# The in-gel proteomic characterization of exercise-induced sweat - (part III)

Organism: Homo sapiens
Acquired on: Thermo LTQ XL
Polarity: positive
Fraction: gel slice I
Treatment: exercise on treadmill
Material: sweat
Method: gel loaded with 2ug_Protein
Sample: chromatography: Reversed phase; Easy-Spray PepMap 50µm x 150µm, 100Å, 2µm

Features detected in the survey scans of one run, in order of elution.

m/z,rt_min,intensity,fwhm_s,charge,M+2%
936.202,38.77,6.1e4,25,-,-
1242.929,38.77,4.3e4,62,-,-
916.942,38.77,4.0e4,40,-,-
1243.261,38.77,3.4e4,57,-,-
991.070,38.77,2.0e4,81,-,-
603.804,38.77,1.9e4,41,-,-
1243.593,38.77,1.8e4,81,-,-
803.886,38.77,1.6e4,81,-,-
584.799,38.77,1.2e4,40,-,-
965.662,38.91,3.4e4,92,-,-
935.211,38.91,1.6e4,65,-,-
1206.325,39.05,2.7e4,104,-,-
1239.572,39.05,2.0e4,41,-,-
1152.542,39.05,1.5e4,120,-,-
803.718,39.05,1.4e4,49,3,-
802.464,39.05,1.2e4,41,-,-
1017.672,39.19,5.8e4,33,-,-
675.028,39.19,4.5e4,41,-,-
1018.471,39.19,4.5e4,57,-,-
1162.795,39.19,2.0e4,96,-,-
971.257,39.19,1.1e4,137,-,-
828.435,39.33,4.6e4,32,-,-
960.658,39.33,3.0e4,104,-,-
934.711,39.33,2.3e4,49,-,-
1198.899,39.33,1.6e4,128,-,-
1151.786,39.33,1.3e4,63,2,-
1014.669,39.33,1.2e4,49,-,-
709.620,39.33,1.1e4,63,-,-
1234.588,39.33,1.1e4,49,-,-
1108.550,39.46,5.8e4,24,-,-
605.302,39.46,5.5e4,24,-,-
1113.253,39.46,5.2e4,24,1,-
1045.561,39.46,3.9e4,24,-,-
748.371,39.46,3.0e4,32,-,-
758.414,39.46,2.7e4,24,-,-
834.395,39.46,2.0e4,65,-,-
826.684,39.46,1.9e4,55,-,-
1141.038,39.59,3.5e4,64,-,-
1889.533,39.73,1.4e4,72,-,-
746.170,39.73,1.4e4,55,-,-
837.189,39.87,2.3e4,55,-,-
1175.283,39.87,1.2e4,122,-,-
1143.558,39.99,5.7e4,23,-,-
650.659,39.99,4.6e4,39,-,-
1151.543,39.99,2.8e4,63,-,-
1140.538,39.99,2.8e4,55,-,-
936.449,39.99,2.5e4,55,-,-
1889.784,39.99,1.7e4,55,-,-
897.909,39.99,1.3e4,89,-,-
1176.038,39.99,1.2e4,39,-,-
713.613,39.99,1.1e4,80,-,-
816.093,40.11,5.3e4,39,-,-
816.426,40.11,2.1e4,39,-,-
1175.531,40.11,2.0e4,55,-,-
1890.031,40.25,2.9e4,39,-,-
837.673,40.25,2.6e4,74,-,-
933.197,40.25,1.1e4,122,-,-
920.464,40.37,2.0e4,49,-,-
1890.276,40.37,1.4e4,63,-,-
960.018,40.37,8.5e3,65,-,-
824.443,40.51,1.2e4,183,-,-
842.395,40.51,1.1e4,49,-,-
711.579,40.51,1.0e4,41,-,-
1208.575,40.51,6.6e3,50,-,-
889.472,40.64,1.8e4,108,-,-
431.084,40.64,1.3e4,384,-,-
1202.573,40.64,1.2e4,49,-,-
833.189,40.79,4.1e4,34,-,-
1114.586,40.79,1.9e4,49,-,-
1109.248,40.79,1.7e4,108,3,-
1058.075,40.79,1.6e4,84,-,-
833.442,40.79,1.5e4,91,-,-
944.019,40.79,9.3e3,58,-,-
1076.481,40.79,8.7e3,42,-,-
823.443,40.93,1.0e4,58,-,-
894.508,40.93,9.3e3,108,-,-
709.367,41.07,2.0e4,58,-,-
945.819,41.07,2.0e4,33,-,-
1547.596,41.07,1.0e4,41,-,-
1059.076,41.20,7.9e3,108,-,-
669.328,41.20,6.8e3,141,-,-
731.133,41.34,1.3e4,107,-,-
887.715,41.34,1.1e4,59,-,-
1425.884,41.48,2.1e4,34,-,-
547.748,41.48,6.8e3,58,-,-
988.472,41.62,2.0e4,42,-,-
1377.534,41.62,1.7e4,34,-,-
605.305,41.62,9.5e3,49,-,-
836.493,41.62,9.2e3,34,-,-
768.400,41.62,8.6e3,83,-,-
828.435,41.62,8.4e3,99,-,-
931.958,41.62,7.0e3,58,-,-
799.374,41.62,7.0e3,157,-,-
715.673,41.76,5.2e4,26,3,-
895.424,41.76,2.8e4,33,-,-
658.236,41.76,2.3e4,58,-,-
1010.547,41.76,1.9e4,34,-,-
504.106,41.76,1.1e4,295,-,-
1209.604,41.76,1.0e4,133,-,-
824.942,41.76,7.7e3,165,-,-
